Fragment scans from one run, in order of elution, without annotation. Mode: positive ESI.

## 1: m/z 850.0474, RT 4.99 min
115.0870:5 122.0667:5 164.9573:5 185.9447:5 231.9338:5 245.9355:18 257.0230:7 257.9368:5 271.9232:5 295.9033:5 298.8359:5 299.9299:7 300.1075:5 315.9480:9 318.9099:6 322.8724:5 338.1166:9 340.1167:11 375.8982:5 433.0486:5 467.4619:5 481.5169:5 522.8488:7 563.9705:5 584.9676:5 675.9940:9 679.8712:5 699.6660:7 743.0073:5 782.8540:5 807.9343:8 808.0012:100 809.0203:11 810.0125:8 821.0189:5 840.6759:6

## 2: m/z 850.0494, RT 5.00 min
111.9736:5 164.9550:6 175.9917:9 176.0682:5 180.8679:5 185.9504:5 204.1114:5 236.9549:10 245.9331:11 253.9840:6 262.9330:5 271.1583:6 282.9251:7 283.9133:4 285.0660:9 287.0031:5 299.9279:6 304.9238:5 319.9224:5 328.9628:5 388.9961:6 426.0713:5 428.9608:6 460.8319:5 509.9558:5 532.5467:6 557.0027:7 675.9823:20 694.0182:7 695.9915:7 713.8597:5 720.0522:7 808.0072:100 809.0141:15 843.2157:6 850.0488:11

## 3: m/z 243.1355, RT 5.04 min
83.0494:12 84.9583:13 85.0573:11 102.0150:16 105.0336:15 106.0353:7 135.0795:11 136.9301:9 141.9552:9 156.9783:5 164.9848:6 165.0023:10 177.0287:11 177.9770:7 186.9749:11 187.0342:10 193.0505:12 207.1491:15 208.9571:9 215.0305:9 217.0302:10 219.0248:12 224.0009:15 227.0618:9 239.0198:9 239.1430:9 243.1387:100

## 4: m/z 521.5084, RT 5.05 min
95.0079:19 142.9977:15 158.9248:14 178.9991:13 184.0693:29 193.8967:13 209.8838:15 210.0335:15 224.0745:23 243.1422:14 267.2704:13 276.9544:18 298.9319:20 321.9294:16 328.0703:25 377.0930:15 377.8803:15 386.9738:15 390.7471:19 395.4781:37 395.9906:13 414.4639:22 428.9798:17 433.7393:15 435.0961:18 442.4918:29 451.4998:25 451.9886:16 460.4931:33 463.1441:17 480.5013:16 498.0094:16 498.5051:19 500.9938:21 507.5039:100 509.5007:20

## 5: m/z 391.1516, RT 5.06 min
77.0014:8 105.0323:24 105.0687:11 110.0584:10 123.1180:10 157.0148:7 167.0281:12 167.0616:7 171.1196:13 192.9282:9 194.9349:8 199.0465:7 203.0459:10 209.0094:8 220.0300:11 225.0500:9 226.1313:12 242.9474:10 262.9388:9 264.8780:8 271.0540:8 277.1434:8 283.0319:14 294.9066:9 299.0674:14 309.9828:15 324.9448:9 331.0529:10 331.9171:9 338.8957:10 345.3704:11 373.9833:15 378.7335:9 388.8903:11 389.2661:10 391.1502:100

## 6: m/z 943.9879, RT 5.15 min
133.0086:16 159.9612:13 179.0107:17 183.1533:19 215.0412:18 235.0944:23 280.7986:16 298.2147:13 371.4020:18 386.8337:13 396.9079:15 420.1986:17 428.0809:13 452.7535:16 463.0560:13 493.1035:13 550.0316:13 567.1264:14 672.5011:14 674.3714:11 686.4161:12 737.1898:26 743.9695:17 751.1056:17 760.3966:23 780.5927:11 808.7000:15 861.5254:13 863.3596:15 872.9292:13 877.6114:14 883.0817:21 884.7343:13 885.0477:16 905.2761:20 943.9867:100

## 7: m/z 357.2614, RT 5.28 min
85.1004:4 105.0334:23 122.9844:10 131.0529:7 133.0323:8 151.0512:6 160.9838:4 163.0742:20 163.1649:3 166.8714:7 186.9722:5 209.0498:5 209.8946:6 211.9700:4 216.9403:6 223.9659:3 266.9100:4 267.8517:4 275.1489:4 289.2350:5 309.1378:4 310.9604:4 327.8887:4 341.2483:4 353.3104:2 355.2409:4 355.2741:17 357.2626:100

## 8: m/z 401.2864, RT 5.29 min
95.0466:5 105.0331:11 107.0849:6 115.0068:5 115.0365:5 116.9477:3 117.9629:3 125.0219:3 133.9627:4 147.1206:3 148.8820:4 149.0601:8 158.0285:4 174.8823:6 202.8708:4 217.1288:6 244.8236:4 246.9162:4 249.0473:4 251.0971:5 265.0241:6 307.9995:3 313.9694:4 317.8891:4 340.9761:3 342.1371:4 344.0074:6 362.9443:4 376.0278:3 381.1790:4 389.0410:5 399.0829:4 399.1537:6 399.2498:4 399.3140:9 401.2918:100

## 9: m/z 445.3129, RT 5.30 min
117.0024:7 127.0761:7 130.8878:7 130.9951:7 135.0091:9 142.0599:8 149.1322:7 156.9453:5 158.0142:8 169.0460:8 179.9886:7 182.9775:7 213.9561:8 214.9787:8 224.9104:10 225.0388:6 233.0613:10 233.0845:8 240.9942:8 245.9484:6 247.1698:4 263.1288:5 287.9065:9 292.9913:7 312.8312:7 315.1026:10 357.2112:7 365.1468:11 372.8610:5 374.0915:7 388.9738:5 401.1628:4 421.8427:9 437.1787:4 443.3386:4 445.3160:100

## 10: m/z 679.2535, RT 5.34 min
139.0072:5 145.0446:8 160.9866:7 197.0146:6 198.0184:7 201.0831:7 215.0210:5 243.0398:6 251.9060:7 292.9380:6 310.9071:8 330.9282:10 334.9212:8 337.1080:31 338.1142:15 339.1085:7 339.1796:10 365.0678:6 365.1367:100 366.1398:27 371.9485:6 383.2488:6 404.9243:5 427.1174:9 431.0796:6 446.9368:8 458.7702:6 459.1989:6 472.9762:9 485.2185:6 494.8919:8 542.1857:8 542.2701:7 556.5040:9 557.0175:8 601.1075:7

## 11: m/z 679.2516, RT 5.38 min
105.0279:9 125.1077:15 184.0259:14 222.8425:13 248.8744:6 294.9898:8 295.0890:12 305.0058:7 315.1208:12 337.1077:43 339.1140:13 340.0166:12 349.7985:11 351.2477:12 358.1263:8 365.1392:100 366.1376:44 366.7441:8 369.0024:9 369.6727:9 371.9378:8 383.0045:7 393.8189:8 401.3003:10 449.8774:8 496.1702:9 508.9759:13 549.0219:8 594.0602:14 595.1110:9 597.9684:8 600.7382:7 604.0203:8 643.4268:14 656.9243:11 659.8160:16

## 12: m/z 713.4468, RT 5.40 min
90.0629:3 111.0373:5 142.0945:5 171.0647:4 179.0067:6 215.0081:3 219.9477:4 263.8350:6 271.1540:3 287.1466:3 307.0189:4 319.8874:4 323.9099:3 336.9448:2 344.9810:2 366.1347:3 371.0294:2 375.1977:3 386.1344:4 391.0539:4 397.1819:3 419.2289:4 458.1878:2 483.2051:3 520.9874:3 526.1454:5 537.9861:5 545.3712:3 548.2278:3 550.6796:3 553.1595:2 569.0485:3 581.0783:3 648.1449:4 673.0383:3 713.4423:100

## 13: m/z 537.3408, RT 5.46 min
80.9522:6 95.0455:7 114.9239:6 127.0053:6 153.0018:6 153.0922:5 167.9383:6 175.0260:6 175.9039:5 181.0876:6 184.8926:7 186.0789:6 188.8310:6 197.8674:7 207.0837:6 209.0084:7 211.0274:7 212.9120:5 215.0842:7 216.0894:7 216.9734:6 217.0218:5 221.9771:6 227.0531:6 229.9213:7 279.1067:7 303.1317:5 303.1602:6 309.1075:7 381.1941:6 401.1303:7 444.8979:6 472.3477:8 497.1783:5 498.4983:6 537.3456:100

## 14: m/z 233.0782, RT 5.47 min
77.0360:11 105.0332:12 116.0789:12 117.0002:10 132.8464:6 132.9627:6 138.9993:4 141.0887:13 146.9970:14 152.0382:12 160.9686:8 160.9919:9 163.0091:6 167.9521:11 177.0669:7 177.9620:11 183.0155:10 184.1695:5 191.1425:5 215.0631:8 215.0990:16 230.0404:9 233.0765:100

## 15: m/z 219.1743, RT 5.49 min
86.0955:13 97.9903:8 98.9736:7 105.0333:31 105.0729:21 110.9845:19 117.0005:10 133.1041:17 175.0230:13 175.1101:12 177.0005:9 177.1310:8 178.9974:14 194.9814:11 197.0077:6 200.0234:12 203.1487:26 205.0417:13 215.0239:19 219.1719:100

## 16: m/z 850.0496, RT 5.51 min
88.0199:6 99.0441:6 121.0994:7 131.0860:4 164.9339:5 164.9565:4 167.9651:4 210.9251:5 236.9562:4 244.9283:6 247.0078:7 256.9637:4 289.9449:5 290.8416:4 297.9825:4 318.9136:6 319.9456:5 360.9482:5 411.9450:4 461.3665:4 477.2425:5 535.0028:5 543.5700:4 543.8535:7 543.9573:7 546.9918:4 661.0284:4 675.9548:5 675.9842:7 680.2637:4 693.9871:9 807.8147:4 808.0038:100 809.0049:19 810.0161:4 823.9650:5

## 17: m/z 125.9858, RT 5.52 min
79.0519:14 84.9594:100 101.0305:14 102.9708:24 105.0057:16 107.0215:14 116.9697:10 120.9790:12 125.9887:14

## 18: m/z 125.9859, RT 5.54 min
84.9595:100 98.9661:11 102.9674:9 108.9130:8 113.0241:6 116.9688:13 118.9701:13

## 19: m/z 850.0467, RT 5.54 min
112.9217:11 139.9872:9 152.9977:9 154.9995:9 160.9921:12 167.9671:9 171.0119:9 191.8562:9 207.9534:9 209.0833:9 212.9114:10 216.9508:20 223.9239:9 227.9256:22 232.9233:13 267.9451:13 286.9374:11 297.8104:10 313.0028:9 348.8569:9 477.0530:10 523.9849:10 543.9733:17 563.9536:14 612.0585:9 648.8897:10 675.9330:13 675.9804:19 677.0103:12 693.9924:10 709.0148:9 788.9694:10 808.0107:100 809.0142:33 830.7267:10 850.0583:15

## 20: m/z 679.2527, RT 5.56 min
133.0860:19 157.9512:8 178.9993:15 183.0123:12 193.8750:11 218.9826:11 242.0068:11 254.9630:16 263.7782:10 277.9891:11 278.9552:10 282.7997:9 286.9090:8 295.7771:11 311.0402:9 312.9245:13 324.9578:7 332.1687:16 336.0388:12 337.0792:28 337.1059:100 339.1093:11 365.1353:90 366.1469:27 368.1619:10 370.7892:7 394.9146:8 443.0539:15 443.9874:10 450.0453:8 491.0638:10 509.1038:12 533.7338:13 555.2419:10 575.0263:9 597.2103:12

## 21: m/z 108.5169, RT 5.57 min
77.9994:31 86.0065:15 87.0039:100 96.0083:47 97.0074:4 99.0140:7 106.0329:16

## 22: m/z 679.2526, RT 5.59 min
85.1033:7 142.9918:8 146.0917:9 175.0276:9 191.0987:7 197.0480:5 216.0527:7 248.8794:9 253.3099:6 284.9351:9 285.0664:5 333.9054:8 335.1945:6 336.8102:5 337.1047:50 338.1077:5 353.0170:5 357.0646:5 365.0837:7 365.1360:100 365.9061:5 366.1461:9 367.1438:17 377.1255:8 395.8871:5 399.1028:6 428.8359:9 476.1429:5 483.0936:8 489.0814:8 511.7358:7 557.5947:9 580.0594:6 592.0683:6 655.2937:6 661.0737:6

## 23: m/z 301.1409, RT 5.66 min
95.0861:15 97.0984:12 105.0358:10 131.9317:9 135.0177:13 135.9068:7 148.0861:11 171.0094:18 188.0358:7 195.1446:10 215.9778:6 216.8282:7 218.0849:11 225.1196:10 243.0519:7 245.0744:8 260.1004:9 267.1320:7 275.0869:8 279.0000:11 282.2347:12 283.0107:12 294.9752:8 301.1379:100

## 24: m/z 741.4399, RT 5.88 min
107.0112:6 110.0340:7 123.0784:4 164.0767:6 184.0684:7 185.0462:6 225.0778:5 228.0300:5 241.2043:7 248.8686:4 248.9047:6 266.0102:4 271.8102:6 290.0882:5 292.9237:5 301.1153:4 311.0045:7 327.1462:5 333.8487:6 337.2021:5 339.1071:4 365.1158:4 394.7970:5 409.0377:5 489.0629:4 489.4875:5 522.7990:5 569.3386:4 589.9417:4 614.9110:5 618.9133:5 628.4392:4 730.2059:4 737.4931:6 738.5002:5 741.4445:100

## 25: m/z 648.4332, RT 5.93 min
80.9464:6 93.0712:5 99.0777:7 107.0454:7 121.0643:8 134.0686:7 135.0792:8 150.9836:5 155.0302:6 163.1234:8 165.0748:6 169.0511:6 188.0213:6 205.1074:8 233.1928:11 255.0285:5 265.1715:5 271.1559:6 289.1000:9 315.6823:8 321.2120:5 330.1129:6 337.1055:100 338.1078:53 355.2503:6 366.3280:7 383.8460:5 423.2006:6 423.2284:7 524.8905:6 540.1263:5 565.1711:6 565.3401:6 601.2494:7 631.4006:8 648.4273:54

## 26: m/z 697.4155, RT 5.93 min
80.9485:6 132.9639:8 133.0861:9 139.0059:6 149.0562:6 214.0827:7 216.0283:7 219.1222:6 221.1402:8 229.9164:5 231.8311:7 242.9515:7 260.8467:5 267.9649:7 270.0541:7 294.9087:6 315.1394:8 317.1609:5 331.1766:4 345.9856:6 365.1294:6 382.8205:6 423.1817:7 436.9145:7 451.0712:6 462.9833:6 500.0218:11 518.3600:8 519.6758:8 570.7021:5 576.1079:7 627.4894:4 685.5304:5 694.4818:4 694.7786:7 697.4158:100

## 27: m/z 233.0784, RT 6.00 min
83.0205:15 84.9582:12 93.0107:17 94.8987:11 105.0350:10 130.9951:10 138.9942:13 150.9543:9 151.9785:10 160.9857:8 175.0329:15 189.0412:13 200.0986:7 204.0200:13 233.0810:100

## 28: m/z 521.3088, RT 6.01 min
84.9578:5 104.1067:6 123.0431:5 150.8708:5 162.9710:6 167.0388:6 177.0560:5 182.0274:5 196.8624:5 199.0562:4 200.9193:6 201.0193:5 208.9694:5 220.9593:6 227.0867:5 260.9119:7 263.9039:5 264.0384:7 312.8831:4 316.2760:6 337.1049:7 353.4036:5 366.1330:6 375.9763:5 395.4786:6 409.0326:4 417.9064:6 433.8509:6 442.9720:6 449.0146:6 451.4866:12 451.9944:6 461.0157:5 498.4915:10 519.3356:6 521.3098:100

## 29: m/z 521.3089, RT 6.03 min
80.9481:8 112.9727:5 121.0167:10 131.9041:7 141.0481:7 155.0996:8 159.9876:8 168.8469:6 170.9964:7 174.9525:7 194.9504:5 199.0598:9 205.0666:5 229.9188:6 233.0672:5 279.0164:7 292.0252:5 295.0847:6 337.1070:12 338.1155:5 340.9619:7 353.1450:7 366.1389:6 391.1311:7 398.9084:7 399.0537:8 402.2589:5 410.0057:6 442.4919:8 456.4223:7 460.4959:5 483.2585:11 498.4995:15 507.5017:6 519.3294:11 521.3130:100

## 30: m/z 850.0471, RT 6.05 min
106.9649:6 121.0720:10 136.9282:7 150.0503:10 155.9832:9 165.1198:8 194.9937:7 222.9464:7 225.9301:9 227.9235:18 232.9239:7 241.9429:6 244.9207:9 245.9374:19 246.9205:7 258.9618:7 303.1621:7 309.0706:7 316.9018:6 326.9754:7 328.9677:8 330.9279:11 359.1776:7 391.9355:7 471.9432:9 523.9524:7 563.9672:11 583.9670:7 655.9717:9 675.9752:10 693.5203:6 780.3174:7 807.8101:7 807.9997:100 808.9979:18 812.1041:7

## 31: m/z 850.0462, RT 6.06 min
106.0371:7 120.9946:5 146.0196:6 161.1346:7 185.9652:7 194.9756:6 206.9060:6 226.9090:6 227.9281:8 232.9282:5 236.9606:7 245.0417:7 246.9205:10 248.9191:8 259.0006:5 265.0062:6 299.9298:8 315.0990:5 452.9462:6 454.8214:6 461.9876:6 471.9568:7 515.7319:6 543.9558:7 563.9700:13 583.9726:6 598.2596:5 635.9778:7 675.9791:7 693.9955:6 775.1727:11 796.3807:7 801.0338:9 808.0007:100 809.0090:18 850.0493:14

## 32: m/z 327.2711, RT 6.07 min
75.0300:10 75.0498:11 77.0053:68 77.9334:7 79.0543:8 81.0720:10 95.0143:28 95.0324:10 97.0986:17 112.9897:6 115.0243:6 117.0014:10 119.0498:10 122.0681:9 136.0719:9 137.0540:6 173.9481:7 180.0670:11 205.1232:12 215.0466:9 234.9973:13 244.1475:13 247.1821:9 260.2162:7 269.1918:7 279.0636:9 279.9148:9 285.0604:8 289.0787:7 290.9868:13 291.2536:6 292.9348:7 295.1508:9 303.1821:9 325.1729:8 327.2723:100

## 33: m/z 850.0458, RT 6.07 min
105.0280:7 136.0375:6 182.9675:7 185.9513:7 197.0786:5 197.9358:5 211.0731:7 216.9519:14 225.9286:10 227.9236:7 228.9043:6 245.9425:11 248.9195:7 254.9044:9 254.9784:6 258.9638:5 263.9958:5 287.9282:6 291.9082:6 321.9478:6 359.9442:7 388.9884:7 399.0836:5 416.0083:6 451.9344:7 492.4934:5 498.2104:5 543.9729:5 563.9702:8 660.0906:5 675.9810:16 696.0002:9 807.9995:100 809.0003:9 811.2790:6 850.0464:18

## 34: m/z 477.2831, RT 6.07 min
92.0793:7 122.9705:8 135.0042:4 150.1113:8 152.9841:7 157.0850:4 158.9676:4 175.0334:4 177.0874:5 179.0025:8 184.9121:9 195.0718:6 206.1263:5 210.8909:5 223.0915:5 224.9180:4 224.9402:3 227.0269:5 227.0854:7 287.7686:5 290.1294:3 299.0742:4 338.0892:6 378.9352:6 393.1728:4 401.2433:6 408.0094:5 420.9683:5 423.1174:5 423.1716:5 436.2036:4 452.2075:3 474.3514:13 475.2227:4 475.3130:11 477.2821:100

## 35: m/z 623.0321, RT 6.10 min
125.9929:26 127.9907:18 145.0995:14 165.9463:14 174.9638:15 188.9023:17 206.9675:14 212.9158:43 223.9816:16 227.9260:16 245.9385:65 247.9341:34 248.9241:24 269.9486:23 274.9287:14 290.9244:17 292.9226:20 329.9566:16 331.9589:31 333.9457:18 351.9552:25 373.9646:16 393.9727:52 394.9705:25 411.9781:18 455.9888:26 470.0512:14 475.9914:50 477.9935:29 538.0302:15 539.9974:21 541.0200:18 558.0081:20 619.4421:100 620.4579:25 623.0359:58

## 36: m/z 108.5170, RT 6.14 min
78.0048:5 83.9993:17 87.0035:100 92.0425:14 95.0103:33 96.0089:47 105.0145:26

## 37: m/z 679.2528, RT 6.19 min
105.0345:7 202.8849:10 245.1368:9 257.2238:5 258.1387:5 268.9393:6 297.9470:6 336.9861:9 337.1074:84 339.1131:8 342.9013:7 355.9947:8 357.0751:12 365.1347:100 366.1419:23 367.1401:5 369.1520:6 373.0251:5 388.8739:8 392.9896:9 410.3593:6 411.8513:4 413.7711:6 414.8797:7 426.8123:5 435.0231:8 437.1971:8 486.0656:5 556.2830:11 597.3380:9 639.0275:5 643.2407:5 648.9875:10 677.3081:4 677.3923:14 677.4647:4

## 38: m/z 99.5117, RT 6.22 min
76.0171:28 80.9739:24 87.0036:100 88.0014:7 89.0125:25 92.9450:12 96.0094:39 97.0101:83 98.0115:15

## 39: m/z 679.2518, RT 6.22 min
89.0569:13 91.0603:12 114.9619:13 141.0738:10 144.0061:12 159.1152:13 168.9435:11 209.0729:17 211.0560:15 264.8312:9 273.0904:13 275.2058:13 287.9486:14 321.0443:14 333.0088:15 335.0569:10 337.1006:100 338.1017:23 362.2231:16 365.1357:62 366.1435:40 389.0319:12 407.0516:10 407.1781:14 409.1837:13 452.2181:11 515.9323:11 540.3055:11 551.7780:11 576.7111:12 588.7172:10 597.0325:14 609.6477:14 623.2796:14 677.2374:13 677.3044:29

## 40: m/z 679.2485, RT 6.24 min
80.9463:5 133.1007:6 165.0842:5 197.0090:7 209.0778:7 215.9514:5 218.9614:5 223.0717:6 231.0683:6 260.9722:5 277.2153:5 337.0524:5 337.1004:42 338.1006:9 338.1255:15 339.1062:6 355.1794:5 364.1589:8 365.1359:100 366.1341:14 366.7670:5 367.1343:5 407.0553:6 421.2311:7 465.5160:8 494.8003:7 531.1747:5 574.1199:7 594.9850:5 608.6094:5 610.0275:6 614.3643:10 621.2676:7 633.8687:7 660.4400:5 677.2946:19

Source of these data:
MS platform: maXis
Study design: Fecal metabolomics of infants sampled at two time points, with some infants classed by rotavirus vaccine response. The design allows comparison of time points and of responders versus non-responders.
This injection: run type: blank
Dataset: CMI - UVA Fecal Metabolomics 10.11.2018
Keywords: CMI, GNPS, Fecal, Metabolomics
MassIVE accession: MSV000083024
